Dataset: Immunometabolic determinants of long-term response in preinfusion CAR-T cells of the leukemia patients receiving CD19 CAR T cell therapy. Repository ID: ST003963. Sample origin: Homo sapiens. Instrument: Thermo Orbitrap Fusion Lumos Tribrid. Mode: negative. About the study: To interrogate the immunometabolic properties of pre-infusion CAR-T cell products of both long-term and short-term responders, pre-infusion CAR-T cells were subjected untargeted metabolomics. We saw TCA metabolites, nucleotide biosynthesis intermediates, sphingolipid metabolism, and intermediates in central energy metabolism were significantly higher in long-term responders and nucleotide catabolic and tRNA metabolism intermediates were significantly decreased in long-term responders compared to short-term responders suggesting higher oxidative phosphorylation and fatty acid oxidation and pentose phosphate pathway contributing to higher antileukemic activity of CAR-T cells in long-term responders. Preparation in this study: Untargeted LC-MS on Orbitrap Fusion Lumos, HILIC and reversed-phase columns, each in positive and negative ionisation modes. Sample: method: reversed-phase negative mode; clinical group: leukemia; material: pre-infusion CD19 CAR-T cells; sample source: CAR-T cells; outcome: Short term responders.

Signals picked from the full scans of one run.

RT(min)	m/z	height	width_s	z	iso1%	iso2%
8.48	509.0056	2.4e5	45	-	-	-
8.48	569.0245	2.3e5	46	-	-	-
8.48	468.9929	2.1e5	58	-	-	-
8.48	561.0183	2.0e5	30	-	-	-
8.48	192.9297	2.0e5	77	-	-	-
8.48	523.0217	1.9e5	41	-	-	-
8.48	502.9962	1.8e5	34	-	-	-
8.48	565.0498	1.7e5	50	-	-	-
8.48	571.0220	1.6e5	29	-	-	-
8.48	605.0251	1.2e5	27	-	-	-
8.48	402.9839	1.2e5	56	-	-	-
8.48	587.0351	1.1e5	23	-	-	-
8.48	487.0407	1.1e5	51	-	-	-
8.48	368.9802	1.1e5	8	-	-	-
8.49	487.0025	2.0e5	51	-	-	-
8.49	500.9996	2.0e5	56	-	-	-
8.49	575.0347	1.2e5	10	-	-	-
8.49	560.9989	1.1e5	15	-	-	-
8.49	671.0362	9.5e4	5	-	-	-
8.49	627.0470	9.5e4	5	-	-	-
8.49	725.0448	7.9e4	5	-	-	-
8.50	515.0154	2.8e5	74	-	-	-
8.50	477.0183	2.6e5	58	-	-	-
8.50	491.0152	2.6e5	46	-	-	-
8.50	533.0435	2.4e5	41	-	-	-
8.50	565.0122	2.1e5	28	-	-	-
8.50	512.9993	2.0e5	39	-	-	-
8.50	561.0377	2.0e5	49	-	-	-
8.50	577.0122	1.8e5	36	-	-	-
8.50	545.0249	1.7e5	34	-	-	-
8.50	830.5936	1.6e5	62	-	-	-
8.50	749.5738	1.5e5	55	-	-	-
8.50	661.0325	1.5e5	28	-	-	-
8.50	573.0190	1.4e5	40	-	-	-
8.50	573.0380	1.4e5	35	-	-	-
8.50	390.9840	1.3e5	44	-	-	-
8.50	641.0257	1.3e5	18	-	-	-
8.50	607.0222	1.1e5	41	-	-	-
8.50	591.0083	8.9e4	4	-	-	-
8.50	129.0197	8.4e4	22	-	-	-
8.51	537.0185	2.3e5	61	-	-	-
8.51	567.0085	2.1e5	31	-	-	-
8.51	525.0376	1.4e5	50	-	-	-
8.51	315.2550	1.4e5	3	-	-	-
8.51	202.1287	1.2e5	7	-	-	-
8.51	625.0515	1.1e5	15	-	-	-
8.51	525.0562	1.0e5	3	-	-	-
8.51	238.9949	9.2e4	6	-	-	-
8.51	353.0238	8.8e4	9	-	-	-
8.52	513.0187	2.3e5	68	-	-	-
8.53	571.0024	1.6e5	31	-	-	-
8.53	583.0021	1.4e5	41	-	-	-
8.53	507.0465	1.1e5	42	-	-	-
8.53	557.0441	9.0e4	19	-	-	-
8.53	178.9940	8.6e4	18	-	-	-
8.53	176.9980	8.2e4	5	-	-	-
8.53	501.0369	2.8e5	56	-	-	-
8.53	481.0125	2.6e5	68	-	-	-
8.53	507.0089	2.5e5	49	-	-	-
8.53	489.0185	2.5e5	45	-	-	-
8.53	533.0243	2.3e5	21	-	-	-
8.53	517.0315	2.1e5	56	-	-	-
8.53	490.9959	2.1e5	48	-	-	-
8.53	519.0090	1.9e5	54	-	-	-
8.53	514.9961	1.8e5	39	-	-	-
8.53	499.0033	1.8e5	68	-	-	-
8.53	577.0322	1.7e5	48	-	-	-
8.53	541.0315	1.7e5	44	-	-	-
8.53	545.0440	1.7e5	35	-	-	-
8.53	482.9901	1.5e5	40	-	-	-
8.53	617.0252	1.5e5	38	-	-	-
8.53	581.0447	1.5e5	36	-	-	-
8.53	571.0410	1.5e5	15	-	-	-
8.53	589.0319	1.4e5	51	-	-	-
8.53	643.0419	1.3e5	42	-	-	-
8.53	593.0450	1.3e5	40	-	-	-
8.53	462.9842	1.2e5	21	-	-	-
8.53	414.9841	1.2e5	56	-	-	-
8.53	623.0145	1.2e5	17	-	-	-
8.53	639.0297	1.1e5	6	-	-	-
8.53	270.9815	1.0e5	8	-	-	-
8.53	236.9964	9.9e4	8	-	-	-
8.53	529.0684	9.7e4	15	-	-	-
8.53	547.0410	9.3e4	5	-	-	-
8.53	520.9862	9.1e4	4	-	-	-
8.53	381.0360	8.5e4	3	-	-	-
8.54	629.0254	1.5e5	28	-	-	-
8.54	173.9265	1.3e5	82	-	-	-
8.54	615.0086	1.2e5	31	-	-	-
8.54	645.0386	1.0e5	4	-	-	-
8.54	647.0161	9.1e4	8	-	-	-
8.54	209.0032	8.7e4	10	-	-	-
8.54	232.9853	8.4e4	9	-	-	-
8.56	808.2862	1.9e5	9	-	-	-
8.56	615.0474	1.5e5	40	-	-	-
8.56	675.0486	1.4e5	16	-	-	-
8.56	633.0380	1.4e5	37	-	-	-
8.56	613.0313	1.3e5	15	-	-	-
8.56	215.1661	1.3e5	2	-	-	-
8.56	241.0108	1.2e5	9	-	-	-
8.56	497.0430	1.0e5	5	-	-	-
8.57	551.0342	2.3e5	53	-	-	-
8.57	541.0125	1.9e5	45	-	-	-
8.57	595.0021	1.1e5	33	-	-	-
8.57	166.9940	8.3e4	7	-	-	-
8.58	543.0282	1.9e5	37	-	-	-
8.58	526.9963	1.7e5	43	-	-	-
8.58	229.1810	1.6e5	14	-	-	-
8.58	551.0153	1.6e5	41	-	-	-
8.58	647.0533	1.4e5	21	-	-	-
8.58	603.0090	1.3e5	27	-	-	-
8.58	426.9839	1.3e5	56	-	-	-
8.58	623.0355	1.3e5	25	-	-	-
8.58	609.0184	1.2e5	37	-	-	-
8.58	563.0540	9.8e4	20	-	-	-
8.58	488.0241	7.2e4	5	-	-	-
8.58	319.0199	7.0e4	4	-	-	-
8.59	202.1150	2.3e5	7	-	-	-
8.59	531.0091	2.1e5	51	-	-	-
8.59	535.0222	2.0e5	50	-	-	-
8.59	850.5623	2.0e5	54	1	55	-
8.59	545.0060	1.9e5	42	-	-	-
8.59	549.0382	1.7e5	49	-	-	-
8.59	436.9871	1.7e5	52	-	-	-
8.59	543.0091	1.7e5	54	-	-	-
8.59	553.0315	1.5e5	31	-	-	-
8.59	557.0056	1.4e5	35	-	-	-
8.59	802.5626	1.2e5	67	-	-	-
8.59	683.0348	1.2e5	5	-	-	-
8.60	601.0312	1.8e5	41	-	-	-
8.60	458.9900	1.6e5	56	-	-	-
8.60	292.9843	1.2e5	17	-	-	-
8.60	550.9961	1.1e5	37	-	-	-
8.60	649.0325	1.1e5	5	-	-	-
8.60	665.0436	1.0e5	9	-	-	-
8.60	631.0431	9.6e4	5	-	-	-
8.60	474.9832	9.0e4	11	-	-	-
8.60	254.9876	8.7e4	3	-	-	-
8.61	523.0025	1.9e5	49	-	-	-
8.61	277.1450	1.9e5	3	-	-	-
8.61	500.2795	1.8e5	3	-	-	-
8.61	579.0085	1.5e5	26	-	-	-
8.62	583.0213	1.4e5	11	-	-	-
8.62	327.0077	8.4e4	44	-	-	-
8.63	505.0119	3.1e5	51	-	-	-
8.63	619.0214	1.6e5	19	-	-	-
8.63	342.9827	1.1e5	22	-	-	-
8.63	271.2286	9.8e4	3	-	-	-
8.63	647.0162	9.7e4	10	-	-	-
8.63	212.9978	8.4e4	17	-	-	-
8.63	131.0352	7.8e4	3	-	-	-
8.64	693.0377	1.2e5	8	-	-	-
8.64	238.9950	9.4e4	5	-	-	-
8.64	585.0384	9.1e4	7	-	-	-
8.64	601.0102	8.4e4	3	-	-	-
8.64	440.9809	7.4e4	10	-	-	-
8.64	456.0179	6.9e4	4	-	-	-
8.65	595.0412	1.2e5	23	-	-	-
8.65	252.9912	9.2e4	8	-	-	-
8.65	579.0658	8.3e4	13	-	-	-
8.65	176.9981	8.2e4	3	-	-	-
8.65	395.0327	7.0e4	11	-	-	-
8.66	846.5883	2.6e5	49	1	45	-
8.66	529.0120	2.3e5	42	-	-	-
8.66	533.0062	2.2e5	65	-	-	-
8.66	539.0158	2.1e5	40	-	-	-
8.66	446.9898	1.6e5	53	-	-	-
8.66	828.5756	1.6e5	24	-	-	-
8.66	591.0287	1.4e5	45	-	-	-
8.66	575.0346	1.3e5	18	-	-	-
8.66	569.0050	1.2e5	26	-	-	-
8.66	540.9929	1.1e5	36	-	-	-
8.66	293.0039	9.5e4	42	-	-	-
8.66	627.0088	9.1e4	17	-	-	-
8.66	525.0562	8.4e4	15	-	-	-
8.66	321.0169	8.4e4	7	-	-	-
8.66	574.9959	8.3e4	20	-	-	-
8.66	497.0613	7.7e4	9	-	-	-
8.66	459.0458	7.1e4	4	-	-	-
8.67	535.0023	1.8e5	36	-	-	-
8.67	599.0147	1.3e5	35	-	-	-
8.67	631.0214	1.2e5	13	-	-	-
8.67	711.0283	1.1e5	3	-	-	-
8.67	537.0377	1.1e5	20	-	-	-
8.67	645.0385	9.6e4	11	-	-	-
8.67	593.0050	8.8e4	4	-	-	-
8.68	202.1120	3.0e5	4	-	-	-
8.68	581.0248	1.8e5	44	-	-	-
8.68	555.0084	1.7e5	42	-	-	-
8.68	202.1214	1.7e5	17	-	-	-
8.68	555.0472	1.1e5	32	-	-	-
8.68	541.0507	5.9e4	3	-	-	-
8.69	563.0153	1.6e5	41	-	-	-
8.69	240.0653	1.3e5	2	-	-	-
8.69	520.9862	7.9e4	20	-	-	-
8.70	528.9926	1.2e5	31	-	-	-
8.70	453.0357	6.6e4	10	-	-	-
8.71	209.0032	8.4e4	3	-	-	-
8.71	378.9842	7.5e4	5	-	-	-
8.72	564.9921	1.1e5	23	-	-	-
8.72	607.0022	9.5e4	11	-	-	-
8.72	557.0630	7.0e4	4	-	-	-
8.72	372.1437	2.2e5	47	-	-	-
8.72	202.0324	1.6e5	5	-	-	-
8.72	536.9993	1.3e5	51	-	-	-
8.72	199.0222	1.2e5	14	-	-	-
8.72	679.0229	1.1e5	11	-	-	-
8.73	584.9988	1.2e5	23	-	-	-
8.73	190.9941	7.3e4	7	-	-	-
8.73	576.9916	6.7e4	3	-	-	-
8.74	826.5626	3.2e5	52	-	-	-
8.74	511.0025	2.2e5	45	-	-	-
8.74	688.5492	1.2e5	59	-	-	-
8.74	572.9989	1.2e5	30	-	-	-
8.74	516.9931	1.1e5	33	-	-	-
8.74	591.0083	1.1e5	23	-	-	-
8.74	484.9866	9.1e4	54	-	-	-
8.74	663.0287	9.0e4	6	-	-	-
8.74	854.5934	8.8e4	25	-	-	-
8.74	375.0259	8.6e4	5	-	-	-
8.74	252.9911	8.6e4	8	-	-	-
8.74	236.9965	8.1e4	4	-	-	-
8.74	609.0381	7.9e4	5	-	-	-
8.74	238.9949	7.5e4	8	-	-	-
8.74	486.9834	7.4e4	16	-	-	-
8.74	130.9929	7.2e4	13	-	-	-
8.75	597.0569	1.3e5	27	-	-	-
8.75	639.0299	9.5e4	6	-	-	-
8.75	596.9982	9.2e4	4	-	-	-
8.75	131.0352	9.0e4	40	-	-	-
8.75	194.9250	8.9e4	44	-	-	-
8.75	255.0062	8.9e4	46	-	-	-
8.75	161.0459	7.4e4	59	-	-	-
8.75	474.9832	6.8e4	3	-	-	-
8.76	145.9312	7.0e4	3	-	-	-
8.77	145.0509	7.3e4	44	-	-	-
8.77	428.9809	7.0e4	4	-	-	-
8.78	587.0149	1.6e5	33	-	-	-
8.78	635.0149	9.9e4	3	-	-	-
8.78	321.0171	8.8e4	9	-	-	-
8.78	313.1649	6.7e4	6	-	-	-
8.78	605.0453	6.4e4	5	-	-	-
8.79	409.0295	7.4e4	8	-	-	-
8.79	438.9841	6.8e4	7	-	-	-
8.79	473.0428	6.4e4	3	-	-	-
8.79	459.0457	6.0e4	7	-	-	-
8.80	199.0242	9.5e4	8	-	-	-
8.80	560.9987	9.4e4	25	-	-	-
8.80	194.9071	9.2e4	4	-	-	-
8.81	231.0057	7.3e4	13	-	-	-
8.81	392.9812	6.2e4	2	-	-	-
8.81	337.0300	6.0e4	3	-	-	-
8.82	235.0001	8.8e4	6	-	-	-
8.82	452.9812	6.0e4	4	-	-	-
8.83	613.0312	1.1e5	24	-	-	-
8.83	623.0148	8.1e4	4	-	-	-
8.84	202.0412	3.0e5	3	-	-	-
8.84	327.2547	2.7e5	3	-	-	-
8.84	808.2860	1.8e5	5	-	-	-
8.84	205.2050	1.0e5	5	-	-	-
8.84	631.0210	7.9e4	22	-	-	-
8.84	187.9422	7.9e4	7	-	-	-
8.84	627.0480	7.5e4	2	-	-	-
8.85	202.1184	2.3e5	6	-	-	-
8.85	581.0052	9.1e4	30	-	-	-
8.85	707.0529	9.0e4	6	-	-	-
8.85	583.0205	6.9e4	4	-	-	-
8.86	651.0280	1.1e5	17	-	-	-
8.86	129.9367	1.1e5	54	-	-	-
8.86	325.1848	9.2e4	36	-	-	-
8.86	389.0231	6.6e4	7	-	-	-
8.86	343.0200	8.3e4	30	-	-	-
8.86	366.9839	7.4e4	4	-	-	-
8.87	508.9865	9.0e4	23	-	-	-
8.87	333.0171	7.4e4	52	-	-	-
8.87	515.0336	6.3e4	9	-	-	-
8.87	417.0364	5.7e4	2	-	-	-
8.89	635.0153	8.9e4	6	-	-	-
8.89	307.0193	6.2e4	10	-	-	-
8.89	270.9816	5.7e4	8	-	-	-
8.90	595.0216	1.1e5	21	-	-	-
8.90	201.0733	1.0e5	7	-	-	-
8.90	111.0202	6.5e4	7	-	-	-
8.90	392.9804	5.9e4	5	-	-	-
8.91	679.0595	8.1e4	5	-	-	-
8.91	715.0408	7.3e4	11	-	-	-
8.92	687.5459	3.1e5	65	-	-	-
8.92	597.0190	1.9e5	52	-	-	-
8.92	202.1151	1.1e5	9	-	-	-
8.92	621.0182	9.1e4	10	-	-	-
8.92	525.0565	9.0e4	4	-	-	-
8.92	281.0032	8.9e4	23	-	-	-
8.92	645.0379	8.7e4	11	-	-	-
8.92	613.0112	8.2e4	6	-	-	-
8.92	631.0430	8.1e4	8	-	-	-
8.92	235.0001	7.5e4	69	-	-	-
8.92	378.9842	7.4e4	3	-	-	-
8.92	623.0360	6.3e4	5	-	-	-
8.92	257.0051	6.0e4	4	-	-	-
8.92	617.0042	5.8e4	5	-	-	-
8.93	808.3131	2.2e5	9	-	-	-
8.93	693.0379	9.1e4	30	-	-	-
8.93	603.0481	7.7e4	7	-	-	-
8.93	365.0228	7.6e4	35	-	-	-
8.93	178.9940	7.1e4	38	-	-	-
8.93	465.0361	5.8e4	4	-	-	-
8.95	663.0268	6.4e4	7	-	-	-
8.95	671.0376	5.2e4	6	-	-	-
8.96	647.0161	8.1e4	15	-	-	-
8.96	145.9311	5.3e4	8	-	-	-
8.96	116.9960	4.9e4	2	-	-	-
8.98	256.8469	5.1e4	3	-	-	-
8.99	757.0498	5.5e4	8	-	-	-
9.00	229.0096	9.4e4	85	-	-	-
9.00	373.1452	7.4e4	9	-	-	-
9.00	639.0292	7.2e4	11	-	-	-
9.00	707.0534	7.0e4	6	-	-	-
9.00	307.0192	6.0e4	5	-	-	-
9.00	378.9840	5.8e4	5	-	-	-
9.00	462.9850	4.6e4	6	-	-	-
9.01	233.0048	4.9e4	7	-	-	-
9.03	178.2917	2.8e5	4	-	-	-
9.03	202.1334	1.1e5	10	-	-	-
9.03	553.0310	6.7e4	6	-	-	-
9.03	154.9929	6.2e4	10	-	-	-
9.03	725.0449	6.1e4	23	-	-	-
9.03	571.0026	5.5e4	22	-	-	-
9.03	581.0451	5.1e4	9	-	-	-
9.04	230.9888	4.7e4	5	-	-	-
9.06	202.1196	1.3e5	18	-	-	-
9.06	701.0264	5.3e4	4	-	-	-
9.06	465.0556	5.0e4	5	-	-	-
9.06	603.0483	4.9e4	7	-	-	-
9.07	621.0390	7.4e4	3	-	-	-
9.07	572.9988	7.1e4	19	-	-	-
9.07	605.0257	6.1e4	10	-	-	-
9.07	625.0517	6.1e4	6	-	-	-
9.07	559.0410	5.6e4	7	-	-	-
9.08	202.4757	3.1e5	6	-	-	-
9.08	675.0475	6.9e4	17	-	-	-
9.08	851.5657	6.7e4	14	-	-	-
9.08	743.0354	5.9e4	10	-	-	-
9.08	595.0413	5.8e4	6	-	-	-
9.08	593.0255	5.3e4	6	-	-	-
9.08	389.0233	5.1e4	58	-	-	-
9.08	111.0202	5.1e4	34	-	-	-
9.08	527.0529	5.0e4	5	-	-	-
9.09	555.0287	7.3e4	16	-	-	-
9.09	649.0337	6.2e4	5	-	-	-
9.09	257.0053	6.0e4	3	-	-	-
9.09	449.0431	5.0e4	6	-	-	-
9.09	854.5939	4.7e4	4	-	-	-
9.10	711.0283	6.6e4	13	-	-	-
9.10	233.0048	5.2e4	5	-	-	-
9.10	441.0367	5.2e4	19	-	-	-
9.10	242.9876	5.1e4	3	-	-	-
9.10	629.0623	5.0e4	6	-	-	-
9.12	571.0216	6.2e4	10	-	-	-
9.12	270.9816	5.5e4	8	-	-	-
9.12	540.9929	5.2e4	4	-	-	-
9.12	433.0487	4.9e4	5	-	-	-
9.12	145.9312	4.8e4	10	-	-	-
9.13	202.1277	6.9e4	6	-	-	-
9.13	363.0261	6.0e4	10	-	-	-
9.13	669.0177	5.2e4	4	-	-	-
9.13	294.9828	4.5e4	4	-	-	-
9.14	409.0302	5.5e4	28	-	-	-
9.15	452.2792	8.2e4	2	-	-	-
9.15	231.0058	6.7e4	50	-	-	-
9.15	306.9830	4.5e4	6	-	-	-
9.16	202.0517	2.0e5	5	-	-	-
9.16	665.0433	8.9e4	26	-	-	-
9.16	478.2951	6.4e4	3	-	-	-
9.16	126.9052	6.0e4	62	-	-	-
9.16	208.9838	5.5e4	52	-	-	-
9.16	257.0052	5.4e4	25	-	-	-
9.16	455.0339	5.0e4	10	-	-	-
9.16	392.9807	4.8e4	10	-	-	-
9.17	808.3128	1.7e5	4	-	-	-
9.17	651.0279	7.3e4	12	-	-	-
9.17	404.9808	7.0e4	44	-	-	-
9.17	206.9873	6.7e4	57	-	-	-
9.17	697.0483	6.4e4	7	-	-	-
9.17	625.0126	5.6e4	4	-	-	-
9.17	230.9877	5.3e4	7	-	-	-
9.17	330.9827	4.9e4	42	-	-	-
9.18	202.1089	1.5e5	3	-	-	-
9.18	575.0545	5.8e4	5	-	-	-
9.18	715.0410	5.7e4	12	-	-	-
9.18	253.0105	5.7e4	44	-	-	-
9.18	375.0261	5.0e4	19	-	-	-
9.18	484.9869	4.6e4	7	-	-	-
9.19	475.0395	5.0e4	9	-	-	-
9.19	116.9321	4.9e4	4	-	-	-
9.20	148.9190	4.8e4	6	-	-	-
9.21	245.0043	7.4e4	64	-	-	-
9.21	258.9818	5.2e4	35	-	-	-
9.21	171.0081	4.8e4	13	-	-	-
9.21	595.0019	4.5e4	3	-	-	-
9.23	808.2861	1.1e5	4	-	-	-
